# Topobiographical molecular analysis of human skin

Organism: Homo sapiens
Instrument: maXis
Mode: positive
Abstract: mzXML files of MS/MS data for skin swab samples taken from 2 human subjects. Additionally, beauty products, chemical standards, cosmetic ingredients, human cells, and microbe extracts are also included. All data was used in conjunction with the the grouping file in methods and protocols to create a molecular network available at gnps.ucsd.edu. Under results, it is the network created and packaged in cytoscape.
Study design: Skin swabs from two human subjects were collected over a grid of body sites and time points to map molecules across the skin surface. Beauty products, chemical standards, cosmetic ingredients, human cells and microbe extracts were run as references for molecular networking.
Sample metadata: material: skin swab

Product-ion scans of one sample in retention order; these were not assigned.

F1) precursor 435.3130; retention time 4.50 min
135.045 23 | 145.068 20 |
146.025 20 | 174.089 24 |
195.092 39 | 197.013 21 |
203.053 23 | 209.117 21 |
227.123 23 | 229.141 29 |
231.167 21 | 233.114 22 |
245.139 39 | 247.141 20 |
252.206 20 | 267.155 21 |
273.181 20 | 285.123 27 |
287.151 21 | 295.182 20 |
355.160 23 | 400.239 27 |
407.728 20 | 414.270 21 |
420.216 31 | 432.286 20 |
433.211 60 | 433.253 100

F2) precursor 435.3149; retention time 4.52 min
96.042 33 | 109.104 32 |
121.106 40 | 127.014 29 |
147.082 31 | 163.074 31 |
166.051 31 | 173.080 42 |
207.111 33 | 222.165 42 |
233.082 33 | 245.139 71 |
253.141 33 | 269.212 32 |
273.076 35 | 282.053 35 |
286.155 33 | 288.109 31 |
314.076 38 | 316.186 31 |
367.073 31 | 386.703 39 |
399.240 76 | 404.191 33 |
411.112 31 | 416.333 31 |
433.220 100 | 433.263 82

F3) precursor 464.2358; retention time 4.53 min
105.035 37 | 105.974 11 |
123.079 9 | 135.080 8 |
149.022 47 | 149.059 100 |
151.112 15 | 185.114 9 |
187.115 9 | 193.086 51 |
193.120 9 | 194.093 14 |
217.144 8 | 237.078 29 |
238.081 17 | 241.142 8 |
274.135 8 | 281.099 20 |
297.149 8 | 313.251 8 |
341.103 67 | 342.103 11 |
350.104 10 | 403.220 10 |
411.236 12 | 429.248 31 |
443.280 8 | 447.162 14

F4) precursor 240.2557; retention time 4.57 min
95.087 5 | 105.034 28 |
106.035 8 | 111.080 5 |
114.086 4 | 117.096 4 |
123.068 4 | 139.991 4 |
157.060 4 | 161.059 4 |
161.128 4 | 163.074 100 |
164.080 15 | 165.081 4 |
176.078 5 | 183.133 5 |
183.177 9 | 185.043 4 |
189.172 4 | 193.048 4 |
197.024 4 | 205.101 4 |
206.127 4 | 207.096 4 |
221.088 4 | 223.170 4 |
226.945 6 | 227.136 4

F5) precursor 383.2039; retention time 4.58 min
99.042 19 | 119.083 19 |
121.100 68 | 123.081 18 |
129.071 17 | 131.086 19 |
139.114 41 | 147.065 24 |
178.096 25 | 179.122 19 |
197.113 20 | 211.139 19 |
219.100 17 | 222.085 17 |
225.109 34 | 240.168 17 |
243.135 20 | 259.079 17 |
263.128 19 | 283.082 18 |
290.134 21 | 303.871 19 |
306.169 19 | 310.057 20 |
323.146 100 | 345.229 17 |
369.660 18 | 381.188 47

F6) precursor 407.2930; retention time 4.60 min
121.036 68 | 139.046 48 |
140.059 50 | 182.034 50 |
183.144 55 | 201.167 43 |
210.074 50 | 217.094 63 |
219.135 63 | 222.079 54 |
222.157 41 | 223.073 45 |
223.145 41 | 229.079 46 |
231.076 45 | 235.122 46 |
237.102 50 | 248.131 50 |
265.195 41 | 293.044 45 |
313.167 43 | 322.247 50 |
369.247 50 | 389.221 100 |
391.219 46 | 399.742 43 |
405.223 88 | 405.263 63

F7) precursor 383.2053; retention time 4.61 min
113.097 19 | 121.101 25 |
133.107 15 | 137.097 17 |
139.112 21 | 145.116 15 |
173.062 16 | 181.125 27 |
197.057 15 | 197.089 16 |
202.136 26 | 205.107 18 |
209.061 16 | 209.110 17 |
209.153 16 | 223.130 17 |
234.117 15 | 241.153 17 |
263.124 26 | 293.214 16 |
323.146 100 | 329.236 16 |
340.142 20 | 341.100 15 |
347.223 16 | 347.261 23 |
368.196 26 | 381.174 19

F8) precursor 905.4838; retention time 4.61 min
145.100 83 | 150.072 62 |
161.095 62 | 182.104 57 |
189.134 57 | 274.151 57 |
307.186 69 | 311.119 62 |
338.132 60 | 349.112 60 |
389.198 79 | 394.263 67 |
452.233 57 | 455.191 67 |
473.951 67 | 481.253 64 |
543.383 57 | 615.273 57 |
625.231 60 | 649.237 57 |
671.284 74 | 684.702 57 |
689.288 74 | 756.943 57 |
777.340 100 | 817.364 91 |
819.492 60 | 867.404 64

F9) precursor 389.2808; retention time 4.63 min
95.089 36 | 119.095 41 |
121.040 100 | 122.040 41 |
125.097 34 | 171.103 36 |
183.141 33 | 195.097 34 |
195.125 34 | 197.136 41 |
199.081 38 | 209.055 46 |
210.126 38 | 234.084 41 |
253.110 36 | 256.041 33 |
257.153 33 | 259.197 48 |
280.173 34 | 282.079 43 |
293.694 41 | 306.135 41 |
313.143 46 | 316.112 39 |
325.202 36 | 356.229 41 |
375.210 36 | 387.224 49

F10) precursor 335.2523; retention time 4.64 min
105.035 42 | 106.034 43 |
107.068 28 | 107.085 52 |
115.078 27 | 133.101 42 |
142.102 28 | 147.115 30 |
149.056 82 | 150.062 100 |
151.058 26 | 154.074 31 |
158.111 28 | 166.020 27 |
176.107 29 | 178.134 27 |
183.174 27 | 184.114 28 |
191.080 26 | 214.015 28 |
238.101 29 | 249.140 28 |
253.151 28 | 258.129 33 |
261.215 28 | 299.230 28 |
333.152 33 | 333.206 37

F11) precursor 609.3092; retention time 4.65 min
107.074 64 | 117.064 51 |
123.083 60 | 129.067 96 |
163.059 53 | 169.095 56 |
170.103 51 | 183.104 58 |
191.013 51 | 218.130 56 |
227.073 58 | 229.010 51 |
239.136 62 | 261.102 51 |
277.215 53 | 309.176 51 |
337.107 60 | 361.967 51 |
375.212 62 | 406.204 56 |
444.239 58 | 462.720 60 |
535.905 58 | 599.378 53 |
606.352 98 | 607.318 96 |
607.362 98 | 607.380 100

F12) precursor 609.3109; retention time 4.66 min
128.058 78 | 137.103 45 |
143.087 58 | 155.053 47 |
205.121 58 | 227.141 44 |
228.998 45 | 255.122 44 |
261.195 49 | 267.150 55 |
288.163 45 | 311.151 53 |
337.098 49 | 338.125 45 |
347.171 47 | 355.654 44 |
368.167 44 | 369.156 71 |
411.494 45 | 414.768 47 |
484.852 53 | 514.187 47 |
529.245 82 | 532.619 53 |
557.334 47 | 593.371 55 |
607.302 100 | 607.342 91

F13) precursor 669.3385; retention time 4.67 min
105.037 52 | 107.088 87 |
115.055 52 | 117.067 44 |
125.058 50 | 125.094 48 |
153.118 44 | 185.038 61 |
196.098 52 | 223.142 48 |
225.052 52 | 231.140 50 |
291.188 76 | 293.105 46 |
309.157 89 | 331.224 46 |
339.871 50 | 350.186 48 |
353.187 100 | 383.223 72 |
450.231 46 | 456.777 48 |
459.927 48 | 489.205 67 |
566.203 46 | 609.259 54 |
649.370 48 | 667.416 70

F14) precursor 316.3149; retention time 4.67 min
95.084 8 | 105.033 53 |
107.083 7 | 111.082 7 |
145.097 7 | 149.060 100 |
150.061 15 | 151.068 8 |
153.087 7 | 155.108 8 |
163.077 8 | 167.106 7 |
170.064 9 | 171.102 14 |
181.919 8 | 187.023 7 |
214.227 8 | 233.193 7 |
237.108 7 | 249.058 7 |
251.198 9 | 278.216 14 |
279.197 16 | 279.840 7 |
280.265 18 | 281.262 7 |
289.186 7 | 311.059 7

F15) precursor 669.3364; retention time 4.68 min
105.071 75 | 129.069 100 |
133.068 50 | 141.073 52 |
143.087 62 | 163.107 75 |
163.125 50 | 171.082 50 |
183.113 63 | 209.041 62 |
227.061 52 | 237.157 54 |
309.143 50 | 330.714 62 |
338.201 69 | 353.190 94 |
365.224 73 | 408.740 50 |
416.243 50 | 426.203 54 |
429.188 73 | 457.185 85 |
520.814 62 | 522.212 63 |
609.244 94 | 615.353 56 |
666.281 69 | 667.412 62

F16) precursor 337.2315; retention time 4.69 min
91.059 28 | 105.035 21 |
113.978 24 | 131.084 21 |
141.063 20 | 148.089 21 |
151.070 20 | 187.098 22 |
207.130 21 | 220.105 26 |
222.189 21 | 223.096 28 |
223.127 23 | 224.170 23 |
225.103 21 | 230.107 23 |
243.122 23 | 264.978 21 |
272.150 23 | 287.141 35 |
296.119 25 | 309.137 25 |
317.288 26 | 319.184 22 |
333.214 23 | 334.246 23 |
334.297 23 | 335.218 100

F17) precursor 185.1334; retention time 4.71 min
95.084 59 | 97.965 43 |
118.073 50 | 118.939 52 |
142.963 50 | 143.971 48 |
143.998 57 | 145.958 57 |
155.075 55 | 156.137 39 |
157.120 52 | 162.015 52 |
163.939 55 | 165.091 100 |
169.085 45 | 171.085 55 |
173.080 52 | 183.060 48 |
183.093 43 | 183.114 50 |
183.147 41

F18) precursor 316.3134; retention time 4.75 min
105.034 30 | 107.015 6 |
107.037 6 | 121.099 6 |
130.064 7 | 135.117 7 |
147.017 6 | 147.067 9 |
149.060 100 | 150.063 13 |
151.069 6 | 171.139 6 |
176.104 7 | 179.109 8 |
183.107 9 | 197.010 7 |
222.074 7 | 226.107 8 |
250.252 10 | 252.105 9 |
257.201 8 | 269.226 8 |
269.252 11 | 279.199 11 |
280.261 17 | 283.109 7 |
298.273 11 | 299.161 7

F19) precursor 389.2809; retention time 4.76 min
91.054 33 | 96.052 40 |
112.995 31 | 121.040 100 |
122.042 34 | 133.089 30 |
145.097 36 | 148.096 39 |
149.093 30 | 155.070 31 |
165.120 31 | 167.039 30 |
173.093 36 | 177.129 33 |
193.128 31 | 211.058 36 |
241.146 31 | 255.167 33 |
261.138 36 | 266.161 31 |
283.153 37 | 289.170 40 |
329.978 31 | 352.213 42 |
370.892 34 | 371.236 96 |
372.243 46 | 387.290 31

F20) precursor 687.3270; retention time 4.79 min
107.091 42 | 117.071 42 |
132.102 39 | 143.106 41 |
179.111 41 | 183.931 39 |
185.105 37 | 213.114 41 |
216.135 44 | 217.153 39 |
221.134 37 | 227.047 39 |
239.176 37 | 279.129 51 |
302.192 42 | 359.810 44 |
366.129 39 | 378.219 46 |
389.226 41 | 426.751 46 |
443.262 78 | 467.940 46 |
472.787 51 | 491.159 51 |
535.201 41 | 551.244 42 |
571.011 56 | 685.329 100

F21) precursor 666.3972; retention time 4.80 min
99.044 5 | 111.043 27 |
113.058 5 | 127.076 6 |
137.061 7 | 143.086 4 |
146.100 4 | 155.070 67 |
156.072 6 | 165.091 5 |
173.080 12 | 217.106 9 |
218.110 5 | 227.140 5 |
305.179 4 | 346.124 4 |
349.200 5 | 351.212 4 |
369.164 4 | 399.893 4 |
467.227 10 | 527.255 10 |
587.268 7 | 588.268 4 |
605.278 4 | 649.306 100 |
650.311 40 | 651.307 9

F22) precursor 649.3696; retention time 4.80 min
111.045 44 | 132.086 17 |
137.133 17 | 152.081 16 |
155.069 98 | 173.081 30 |
175.079 17 | 199.089 16 |
217.109 26 | 227.127 18 |
228.139 18 | 250.079 17 |
253.069 15 | 287.161 16 |
298.130 15 | 315.194 15 |
333.206 26 | 335.216 32 |
337.105 100 | 338.112 29 |
367.198 16 | 391.162 18 |
407.205 16 | 442.171 19 |
467.225 21 | 537.660 18 |
548.000 15 | 647.356 24

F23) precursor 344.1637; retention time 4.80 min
96.053 7 | 105.034 32 |
135.082 7 | 145.009 7 |
149.058 7 | 149.092 8 |
155.073 7 | 162.965 9 |
163.076 100 | 164.081 11 |
171.095 7 | 191.107 7 |
195.103 8 | 208.105 7 |
215.092 7 | 279.198 7 |
283.035 7 | 291.192 17 |
294.216 7 | 301.104 7 |
307.195 12 | 309.205 15 |
324.721 7 | 325.210 7 |
328.222 9 | 330.125 9 |
333.661 7 | 342.281 7

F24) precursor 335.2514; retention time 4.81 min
93.066 20 | 99.040 20 |
105.034 22 | 105.072 21 |
121.102 20 | 135.004 25 |
135.119 26 | 149.058 100 |
150.065 75 | 154.096 21 |
157.110 26 | 163.112 22 |
177.092 23 | 195.878 19 |
199.111 19 | 209.035 21 |
209.118 21 | 213.091 19 |
217.118 20 | 239.980 19 |
253.173 19 | 270.166 20 |
275.199 19 | 279.112 22 |
286.128 21 | 301.211 22 |
324.696 22 | 333.203 78

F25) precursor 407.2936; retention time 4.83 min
99.084 11 | 105.032 22 |
121.039 52 | 127.865 10 |
139.035 10 | 139.051 13 |
141.126 12 | 145.063 12 |
170.062 10 | 190.117 11 |
199.103 11 | 209.131 10 |
213.043 10 | 233.072 11 |
249.193 11 | 257.035 11 |
269.957 10 | 278.219 15 |
279.085 11 | 281.135 11 |
287.209 13 | 311.235 10 |
355.223 11 | 389.245 100 |
390.249 18 | 405.230 21 |
405.261 14 | 405.315 10

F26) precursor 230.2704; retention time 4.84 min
105.036 100 | 113.092 43 |
123.083 59 | 127.075 41 |
129.951 43 | 130.122 87 |
149.061 83 | 150.060 41 |
153.042 41 | 170.124 43 |
184.090 61 | 184.125 57 |
189.079 61 | 196.109 43 |
200.061 46 | 204.970 41 |
210.094 50 | 212.236 41 |
213.148 65 | 213.237 46 |
228.198 41

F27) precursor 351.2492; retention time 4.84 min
106.042 29 | 136.082 25 |
136.977 25 | 143.106 29 |
155.142 30 | 163.105 29 |
181.115 33 | 191.151 30 |
193.086 26 | 213.166 28 |
235.110 34 | 242.076 36 |
249.133 32 | 253.081 29 |
255.113 30 | 257.102 26 |
273.227 26 | 289.186 26 |
290.188 32 | 311.210 28 |
312.183 28 | 314.125 32 |
315.195 28 | 317.216 26 |
331.212 26 | 333.218 50 |
334.235 36 | 349.196 100

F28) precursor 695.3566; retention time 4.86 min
140.078 47 | 144.107 49 |
151.104 49 | 151.122 49 |
153.093 47 | 155.073 57 |
157.103 49 | 169.101 100 |
193.104 82 | 194.126 55 |
199.146 49 | 223.073 51 |
237.139 49 | 290.205 55 |
297.167 47 | 334.286 47 |
351.208 63 | 355.006 47 |
369.266 65 | 378.199 57 |
417.209 51 | 433.213 78 |
449.299 49 | 463.174 49 |
471.137 51 | 532.811 59 |
629.330 53 | 672.545 51

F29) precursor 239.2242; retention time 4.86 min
89.059 4 | 91.057 4 |
105.033 26 | 105.070 5 |
106.037 10 | 107.035 5 |
113.090 4 | 118.099 6 |
120.091 4 | 121.100 5 |
123.048 6 | 124.085 5 |
141.054 5 | 145.101 5 |
146.104 5 | 152.064 5 |
163.076 100 | 164.080 19 |
165.079 4 | 167.108 4 |
175.153 4 | 201.162 5 |
211.205 37 | 221.194 10 |
223.136 6 | 237.121 5 |
237.145 9 | 237.211 8

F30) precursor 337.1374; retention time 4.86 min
101.061 42 | 105.033 73 |
121.036 36 | 123.076 36 |
126.064 37 | 131.083 42 |
137.100 41 | 147.082 36 |
147.115 37 | 159.080 36 |
195.136 37 | 197.008 37 |
201.131 46 | 207.027 36 |
243.011 39 | 252.117 44 |
257.985 49 | 273.184 37 |
281.118 37 | 293.219 36 |
295.181 36 | 305.252 36 |
307.242 36 | 308.138 51 |
334.294 53 | 335.183 71 |
335.216 100 | 335.293 44

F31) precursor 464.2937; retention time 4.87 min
91.055 5 | 101.061 3 |
105.070 6 | 119.085 9 |
125.094 4 | 127.117 3 |
145.101 5 | 146.809 3 |
147.117 100 | 148.121 21 |
195.106 3 | 199.103 4 |
207.139 30 | 261.160 3 |
265.150 3 | 267.157 6 |
269.167 3 | 283.154 6 |
285.173 4 | 289.188 4 |
327.183 10 | 328.180 3 |
387.203 62 | 388.207 11 |
389.209 6 | 429.265 5 |
445.208 3 | 457.236 4

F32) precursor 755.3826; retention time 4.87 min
95.086 45 | 105.070 85 |
131.084 65 | 141.069 51 |
167.081 80 | 169.099 65 |
179.082 69 | 195.113 66 |
195.150 45 | 196.121 51 |
201.091 43 | 212.151 43 |
253.160 54 | 279.160 46 |
331.695 45 | 395.177 100 |
435.224 45 | 455.205 54 |
509.314 45 | 575.236 58 |
576.251 45 | 613.284 46 |
615.786 45 | 675.317 43 |
695.306 65 | 746.890 45 |
753.292 69 | 753.333 75

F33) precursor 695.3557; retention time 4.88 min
109.063 33 | 117.071 56 |
123.079 52 | 133.102 33 |
161.097 49 | 169.106 43 |
182.112 32 | 193.125 35 |
206.113 30 | 212.134 35 |
235.122 30 | 278.136 34 |
284.090 32 | 338.282 30 |
351.211 39 | 353.186 37 |
353.223 63 | 365.135 100 |
366.138 37 | 418.205 30 |
444.222 34 | 444.851 37 |
468.654 30 | 550.721 40 |
639.408 33 | 676.392 48 |
692.409 40 | 693.379 33

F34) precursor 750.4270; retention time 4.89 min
105.069 51 | 109.092 27 |
115.058 37 | 117.070 40 |
121.069 28 | 122.069 27 |
131.085 30 | 160.114 31 |
166.074 37 | 167.083 32 |
173.096 37 | 195.115 40 |
210.135 37 | 227.146 36 |
253.157 38 | 313.182 34 |
351.128 33 | 373.198 56 |
374.206 34 | 433.233 43 |
462.767 30 | 483.238 28 |
493.248 56 | 553.271 40 |
613.285 100 | 620.383 37 |
673.312 81 | 747.396 30

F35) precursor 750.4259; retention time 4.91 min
95.084 26 | 117.072 23 |
129.070 23 | 131.085 28 |
143.088 36 | 154.078 22 |
157.100 22 | 166.079 29 |
167.086 23 | 191.091 25 |
195.118 44 | 219.138 23 |
253.157 29 | 265.085 25 |
265.163 19 | 271.165 19 |
313.183 25 | 373.206 40 |
433.225 33 | 434.218 28 |
455.213 19 | 494.234 20 |
519.009 21 | 553.257 43 |
613.285 100 | 614.288 21 |
615.297 40 | 673.303 33

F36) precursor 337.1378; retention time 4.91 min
107.074 13 | 125.101 13 |
149.056 12 | 150.053 12 |
151.083 12 | 158.068 13 |
177.013 12 | 213.064 16 |
220.781 11 | 228.093 13 |
230.116 13 | 236.090 16 |
245.942 12 | 256.114 13 |
257.111 12 | 271.170 15 |
275.203 12 | 276.140 14 |
283.079 12 | 291.093 13 |
292.197 12 | 303.161 22 |
308.149 15 | 315.656 12 |
318.207 12 | 321.662 13 |
335.179 24 | 335.218 100

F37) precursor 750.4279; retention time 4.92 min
107.085 21 | 118.071 16 |
133.100 25 | 145.101 29 |
157.099 20 | 161.097 26 |
167.086 23 | 183.114 20 |
185.131 24 | 193.097 25 |
195.113 23 | 253.158 27 |
271.168 23 | 293.166 15 |
312.861 17 | 373.197 56 |
391.210 20 | 433.223 32 |
435.005 16 | 493.247 33 |
553.265 50 | 613.285 100 |
614.287 54 | 615.286 21 |
673.317 34 | 674.309 20 |
748.409 24 | 748.521 25

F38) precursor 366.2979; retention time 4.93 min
91.054 7 | 94.061 6 |
96.077 7 | 121.090 7 |
130.078 7 | 145.054 6 |
147.118 7 | 149.999 6 |
156.064 9 | 165.130 7 |
173.101 6 | 173.130 6 |
180.942 7 | 181.126 8 |
189.103 7 | 201.100 7 |
210.115 9 | 212.129 7 |
215.860 7 | 220.113 6 |
224.129 7 | 243.105 6 |
244.097 7 | 269.069 6 |
319.153 8 | 348.253 100 |
348.425 7 | 349.253 21

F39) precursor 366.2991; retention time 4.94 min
102.055 6 | 105.067 4 |
117.090 4 | 125.097 4 |
131.094 4 | 135.115 4 |
136.078 4 | 137.134 4 |
155.883 4 | 156.059 4 |
156.073 7 | 165.127 4 |
166.130 4 | 170.080 13 |
179.098 4 | 183.066 5 |
201.046 4 | 209.159 4 |
215.025 4 | 221.156 4 |
223.139 4 | 227.127 4 |
255.132 4 | 294.922 4 |
340.652 4 | 348.252 100 |
349.257 23 | 350.258 6

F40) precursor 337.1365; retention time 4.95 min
99.042 34 | 111.977 37 |
149.100 31 | 151.065 25 |
153.091 48 | 163.072 33 |
173.012 30 | 195.114 29 |
203.107 29 | 211.097 34 |
235.095 26 | 245.139 29 |
249.014 30 | 249.218 26 |
262.982 31 | 277.146 31 |
288.210 27 | 296.055 34 |
297.139 23 | 303.233 26 |
317.213 22 | 320.226 31 |
321.238 27 | 335.219 100

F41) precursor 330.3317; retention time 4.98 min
105.033 19 | 109.102 9 |
112.124 7 | 121.060 7 |
121.104 6 | 125.878 9 |
127.045 6 | 127.111 7 |
138.986 7 | 149.060 100 |
150.061 9 | 171.100 7 |
205.087 8 | 222.961 7 |
225.160 8 | 249.174 7 |
262.255 7 | 264.272 10 |
265.273 7 | 269.248 7 |
277.217 10 | 278.256 7 |
280.089 8 | 293.210 14 |
294.279 40 | 295.282 20 |
312.294 12 | 313.289 8

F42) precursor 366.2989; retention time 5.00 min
98.981 3 | 105.070 10 |
113.965 4 | 132.042 3 |
134.061 3 | 138.920 4 |
146.054 4 | 147.079 4 |
154.096 3 | 158.081 7 |
159.110 4 | 166.125 4 |
170.081 8 | 174.144 4 |
210.116 4 | 211.131 4 |
212.127 5 | 231.224 4 |
238.151 3 | 243.100 5 |
280.189 3 | 304.200 4 |
331.220 4 | 346.224 4 |
348.253 100 | 349.257 21 |
350.258 8 | 364.172 4

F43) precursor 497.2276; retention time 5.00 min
95.086 11 | 109.067 10 |
125.059 13 | 147.116 12 |
149.063 11 | 153.002 11 |
161.135 11 | 163.110 11 |
164.997 12 | 183.104 11 |
199.027 13 | 224.132 11 |
235.168 18 | 259.108 11 |
261.109 100 | 261.186 14 |
262.112 21 | 265.150 12 |
285.190 12 | 290.175 11 |
293.225 12 | 333.218 11 |
341.196 17 | 381.090 11 |
404.671 11 | 410.213 11 |
459.169 11 | 495.308 11

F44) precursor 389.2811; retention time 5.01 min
93.043 37 | 107.081 33 |
111.082 49 | 121.038 67 |
127.052 28 | 148.120 28 |
159.115 27 | 165.126 27 |
169.065 27 | 179.088 27 |
185.135 29 | 211.136 47 |
214.172 29 | 220.084 34 |
225.147 27 | 233.102 30 |
237.105 33 | 247.170 26 |
249.105 33 | 286.148 31 |
290.131 29 | 307.197 27 |
313.093 28 | 316.130 26 |
355.119 26 | 357.205 30 |
371.236 100 | 387.260 35

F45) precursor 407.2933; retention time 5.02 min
106.075 16 | 121.041 46 |
122.043 14 | 129.021 12 |
141.087 24 | 168.094 12 |
203.090 12 | 215.022 12 |
217.118 13 | 233.115 14 |
233.154 12 | 252.108 12 |
271.190 12 | 282.126 16 |
287.145 13 | 294.141 15 |
321.091 12 | 321.195 14 |
324.131 12 | 324.166 15 |
335.246 12 | 351.206 12 |
371.245 12 | 389.243 100 |
389.335 14 | 390.243 54 |
392.181 12 | 405.219 18

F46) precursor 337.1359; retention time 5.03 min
100.048 13 | 105.070 14 |
115.050 14 | 137.103 13 |
149.029 16 | 166.064 17 |
197.032 12 | 211.133 14 |
222.083 12 | 222.127 17 |
233.914 13 | 241.010 12 |
245.070 16 | 249.206 19 |
255.113 15 | 257.280 13 |
263.124 18 | 263.159 14 |
272.092 14 | 281.152 16 |
293.146 17 | 303.192 14 |
307.183 21 | 317.204 16 |
319.225 14 | 321.238 16 |
335.187 40 | 335.224 100

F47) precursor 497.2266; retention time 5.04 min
105.033 23 | 110.979 25 |
111.044 23 | 123.083 25 |
137.061 28 | 159.115 27 |
165.090 23 | 179.072 24 |
183.098 23 | 193.089 30 |
196.101 25 | 215.139 25 |
218.095 25 | 223.088 23 |
233.078 30 | 237.153 24 |
261.111 100 | 263.101 23 |
293.204 25 | 298.271 24 |
323.211 32 | 329.126 25 |
335.213 25 | 339.185 26 |
351.710 27 | 441.260 24 |
480.305 25 | 481.290 25

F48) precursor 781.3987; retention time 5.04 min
95.053 76 | 127.073 63 |
128.061 61 | 131.089 97 |
160.994 68 | 167.113 79 |
169.098 100 | 175.074 68 |
197.122 61 | 205.097 66 |
209.141 79 | 213.094 61 |
279.175 68 | 280.172 89 |
299.075 66 | 307.197 61 |
321.173 66 | 401.744 97 |
427.125 61 | 443.263 74 |
448.213 61 | 514.183 66 |
549.914 68 | 581.229 66 |
607.858 68 | 728.835 63 |
751.423 68 | 754.336 63

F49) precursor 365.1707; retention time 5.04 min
92.926 23 | 97.066 20 |
105.032 23 | 109.100 23 |
115.050 22 | 133.095 21 |
140.108 20 | 149.141 25 |
153.019 19 | 171.100 22 |
173.093 20 | 179.000 32 |
193.122 20 | 201.052 20 |
210.112 28 | 212.124 31 |
243.095 40 | 245.147 19 |
249.143 19 | 263.195 20 |
279.168 20 | 299.268 23 |
328.250 23 | 348.252 100 |
349.242 35 | 363.168 19 |
363.211 62 | 363.246 23

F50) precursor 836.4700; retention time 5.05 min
91.059 35 | 95.049 54 |
121.067 49 | 125.094 33 |
129.071 46 | 141.068 49 |
143.088 46 | 167.086 37 |
185.101 33 | 193.110 38 |
201.128 35 | 221.135 36 |
227.163 33 | 268.264 37 |
279.171 59 | 339.200 44 |
421.228 40 | 459.239 35 |
472.269 35 | 519.260 74 |
537.259 42 | 537.291 36 |
639.298 52 | 699.326 100 |
700.331 57 | 759.338 77 |
760.359 38 | 833.510 48

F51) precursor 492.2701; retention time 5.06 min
105.034 34 | 106.038 6 |
114.099 5 | 117.091 45 |
148.979 6 | 149.022 11 |
149.060 100 | 159.112 6 |
170.100 5 | 193.046 5 |
193.085 49 | 194.090 18 |
211.099 11 | 231.055 5 |
234.160 5 | 245.952 5 |
265.109 10 | 283.162 5 |
295.113 5 | 339.266 5 |
341.103 45 | 342.104 18 |
342.214 5 | 352.170 5 |
370.674 5 | 400.154 5 |
473.250 5 | 489.315 7
